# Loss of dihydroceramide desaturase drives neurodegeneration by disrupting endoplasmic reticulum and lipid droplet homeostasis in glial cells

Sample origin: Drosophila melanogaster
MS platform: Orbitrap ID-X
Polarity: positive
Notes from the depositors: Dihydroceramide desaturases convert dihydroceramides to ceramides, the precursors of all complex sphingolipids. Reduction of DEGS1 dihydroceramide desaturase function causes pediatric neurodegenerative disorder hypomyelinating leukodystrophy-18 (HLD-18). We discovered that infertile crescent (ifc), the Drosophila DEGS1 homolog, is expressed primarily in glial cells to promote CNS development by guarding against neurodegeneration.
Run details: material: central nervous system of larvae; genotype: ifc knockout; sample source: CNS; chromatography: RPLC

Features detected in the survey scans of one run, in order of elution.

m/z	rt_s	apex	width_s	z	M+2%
916.474	962	4.2e4	11	-	-
1195.232	962	4.1e4	3	2	-
582.473	963	2.5e5	6	1	-
702.535	963	5.9e4	8	-	-
828.473	963	9.7e4	15	-	-
907.434	963	4.2e4	11	1	-
690.566	963	3.8e4	6	-	-
936.450	964	1.8e5	15	-	-
958.431	964	1.5e5	8	1	10
952.415	964	7.7e4	9	1	26
817.465	964	7.1e4	15	-	-
839.447	964	7.0e4	10	-	-
890.444	964	4.8e4	9	1	-
1317.975	964	4.4e4	5	1	-
662.535	964	4.1e4	5	-	-
818.445	964	3.9e4	9	1	-
845.463	964	1.6e5	10	1	14
668.619	964	8.5e4	8	1	15
980.414	964	6.3e4	7	-	-
974.398	964	4.4e4	9	-	-
639.612	964	1.3e5	13	-	-
659.492	965	7.2e4	7	2	-
1149.726	965	4.3e4	4	-	-
632.528	968	6.9e4	9	1	-
604.497	969	2.7e5	6	1	10
646.544	969	2.6e5	5	1	-
660.559	969	1.6e5	6	1	-
520.485	969	7.5e4	38	-	-
581.421	969	7.1e4	5	1	-
726.588	969	2.0e5	5	1	12
617.492	969	9.0e4	5	1	-
1458.052	969	4.5e4	6	-	-
574.523	969	3.8e4	6	1	-
603.477	969	6.2e4	6	1	-
776.543	969	3.9e4	6	-	-
1006.429	970	7.2e4	9	-	-
742.570	970	7.7e4	5	-	-
487.418	970	5.2e4	6	-	-
984.447	971	1.3e5	8	1	22
849.497	971	8.8e4	7	1	-
843.658	971	2.7e5	6	1	-
601.519	971	2.4e5	6	1	-
918.502	971	1.6e5	6	1	15
802.476	971	5.8e4	8	1	-
916.459	971	4.5e4	6	1	-
1459.055	971	4.0e4	6	-	-
829.643	972	2.6e5	6	1	-
1484.067	972	2.5e5	4	1	47
940.483	972	2.3e5	7	1	18
592.494	972	2.2e5	6	1	8
962.465	972	1.6e5	8	1	15
826.490	972	1.5e5	6	1	12
718.574	972	1.1e5	7	1	12
848.472	972	1.0e5	7	1	-
780.492	972	9.6e4	6	1	17
843.480	972	6.0e4	7	1	-
956.453	972	6.0e4	8	1	-
1000.414	972	5.0e4	7	-	-
815.627	972	4.7e4	5	-	-
620.525	972	2.2e5	6	1	11
854.489	972	8.0e4	7	1	-
978.431	972	7.1e4	7	1	20
787.596	972	7.1e4	6	1	-
865.462	972	5.2e4	7	1	-
619.504	972	3.9e4	5	-	-
871.479	973	1.6e5	8	1	17
662.572	973	8.7e4	6	1	-
664.624	973	4.8e4	12	1	-
831.649	973	3.9e4	6	-	-
747.645	974	1.3e5	6	1	-
597.449	974	6.8e4	8	-	-
540.535	975	2.1e5	8	1	8
447.396	975	9.5e4	49	1	-
740.544	975	4.7e4	5	1	-
794.554	977	8.5e4	5	1	14
491.434	977	4.9e4	26	-	-
534.486	977	1.0e5	6	1	-
434.846	978	4.0e4	18	-	-
549.520	978	1.3e5	40	-	-
418.881	978	9.4e4	19	-	-
687.543	979	2.0e5	6	1	-
780.635	979	4.5e4	5	1	-
752.603	979	1.9e5	6	1	14
264.899	979	5.9e4	20	-	-
709.525	979	3.9e4	5	-	-
255.945	980	5.0e4	34	-	-
802.559	980	4.5e4	6	-	-
440.863	980	8.0e4	18	-	-
282.905	981	3.9e4	24	-	-
220.935	981	1.8e5	30	-	-
726.504	981	1.5e5	6	1	12
692.522	982	9.2e4	8	1	-
396.899	982	7.7e4	19	-	-
288.922	982	4.1e4	24	-	-
748.486	982	7.0e4	6	1	-
242.917	983	1.5e5	20	-	-
327.895	983	6.4e4	19	-	-
462.845	983	5.0e4	12	-	-
433.358	984	4.5e4	17	-	-
756.552	986	1.2e5	8	1	-
941.487	986	5.1e4	5	-	-
257.074	987	4.6e4	40	-	-
1006.429	987	4.4e4	6	1	-
940.484	987	8.8e4	6	-	-
829.643	987	8.7e4	6	1	-
843.658	987	8.5e4	6	1	20
962.466	987	7.8e4	6	1	17
849.497	987	4.6e4	5	-	-
601.519	988	8.8e4	5	1	-
984.447	988	6.1e4	7	-	-
918.502	988	4.7e4	6	1	-
383.367	988	3.9e4	4	-	-
786.502	988	2.7e5	6	1	12
871.479	988	9.6e4	6	1	-
711.596	989	5.5e4	6	1	-
682.562	990	2.6e5	5	1	-
976.561	990	4.8e4	4	1	37
886.697	990	4.4e4	6	1	-
752.640	990	4.2e4	4	1	-
710.593	991	1.2e5	5	-	-
618.512	991	5.4e4	11	1	-
753.523	991	4.8e4	5	-	-
817.259	991	1.1e5	4	1	44
718.538	991	7.3e4	7	-	-
774.502	992	4.3e4	6	-	-
790.248	992	2.4e5	6	1	44
752.520	992	1.0e5	6	-	-
887.561	992	1.2e5	6	1	-
818.279	992	7.9e4	6	1	-
605.550	993	9.2e4	6	1	-
910.637	993	8.8e4	5	1	-
909.544	993	5.2e4	6	1	-
866.583	993	5.3e4	6	-	-
1087.472	994	4.8e4	11	-	-
559.393	994	3.9e4	5	-	-
865.580	994	1.1e5	5	-	-
935.531	994	4.7e4	11	-	-
719.541	994	4.4e4	7	-	-
1178.458	995	4.1e4	7	-	-
253.239	995	4.0e4	26	-	-
980.512	995	2.6e5	10	-	-
760.532	995	9.4e4	3	-	-
1003.497	995	6.9e4	10	-	-
540.447	995	4.8e4	34	-	-
1233.825	995	4.5e4	6	-	-
665.583	995	1.0e5	16	-	-
841.529	995	9.2e4	8	-	-
760.648	995	8.1e4	9	-	-
834.509	995	6.6e4	7	-	-
891.623	995	6.5e4	9	-	-
880.540	995	5.4e4	8	-	-
846.543	995	4.0e4	7	-	-
974.496	996	9.2e4	9	1	-
1193.804	996	7.5e4	4	1	-
772.077	996	2.4e5	5	1	-
779.558	996	1.4e5	6	2	-
1152.367	996	1.4e5	5	-	-
1220.832	996	1.4e5	4	1	44
1163.859	996	1.0e5	5	-	-
842.525	996	8.4e4	6	-	-
937.551	996	6.9e4	6	-	-
1159.847	996	6.6e4	6	-	-
1250.336	996	5.4e4	2	2	-
876.531	996	5.1e4	16	-	-
1156.476	996	5.0e4	8	-	-
924.646	996	4.9e4	11	-	-
932.010	996	4.6e4	4	-	-
871.051	996	4.6e4	6	2	-
781.061	996	4.4e4	4	-	-
644.494	996	4.2e4	31	-	-
920.555	996	4.1e4	4	-	-
817.064	996	4.1e4	5	-	-
333.335	996	3.9e4	69	-	-
772.579	997	9.7e4	5	2	-
1151.364	997	8.6e4	4	-	-
929.513	997	6.6e4	9	-	-
1269.814	997	5.5e4	5	-	-
1262.331	997	5.2e4	4	-	-
720.492	997	4.4e4	6	-	-
893.540	997	3.9e4	9	-	-
761.620	997	2.7e5	5	-	-
879.033	997	6.9e4	6	-	-
902.520	997	5.6e4	7	-	-
765.635	997	2.7e5	7	-	-
844.537	997	2.3e5	8	-	-
862.709	997	1.7e5	6	1	-
820.644	997	1.5e5	5	-	-
698.509	997	1.5e5	6	-	-
981.515	997	1.4e5	9	1	-
912.524	997	1.4e5	8	1	-
1192.800	997	1.2e5	4	-	-
936.548	997	1.1e5	7	-	-
893.033	997	8.9e4	4	-	-
883.517	997	8.4e4	8	1	-
1436.102	997	7.1e4	5	1	-
1261.326	997	6.7e4	3	2	-
822.046	997	6.4e4	8	2	-
780.561	997	6.2e4	5	-	-
814.054	997	5.7e4	6	-	-
833.673	997	4.8e4	6	1	-
